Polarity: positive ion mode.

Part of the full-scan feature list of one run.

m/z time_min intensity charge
476.308 6.84 7.5e3 -
360.362 6.85 1.2e4 1
280.300 6.85 1.0e4 1
488.245 6.85 5.2e3 1
553.254 6.85 5.1e3 1
508.232 6.85 5.0e3 1
431.255 6.85 4.7e3 -
447.218 6.85 2.2e4 1
452.699 6.85 6.0e3 -
298.310 6.85 3.8e3 -
431.390 6.85 3.4e3 -
287.609 6.85 3.4e3 -
434.301 6.85 3.3e3 -
471.786 6.85 3.2e3 -
521.303 6.85 2.8e3 -
470.233 6.86 6.7e3 -
516.353 6.86 4.7e3 1
428.746 6.86 6.0e3 -
267.665 6.86 5.6e3 2
782.564 6.86 4.2e3 1
266.658 6.86 2.9e3 -
391.284 6.87 4.2e3 -
722.517 6.87 4.1e3 1
494.359 6.87 1.4e4 1
486.292 6.87 2.9e3 2
480.306 6.88 6.6e3 1
260.638 6.88 2.2e4 2
520.277 6.88 1.3e4 1
480.311 6.88 5.7e3 1
566.276 6.88 3.0e3 1
369.124 6.88 2.8e3 -
440.373 6.89 1.3e4 1
477.227 6.89 8.7e3 -
518.254 6.89 3.0e3 -
471.327 6.90 3.2e3 -
472.330 6.90 3.2e3 -
608.323 6.90 1.4e4 1
323.640 6.90 6.2e3 2
562.327 6.90 4.3e3 1
364.251 6.90 3.3e3 -
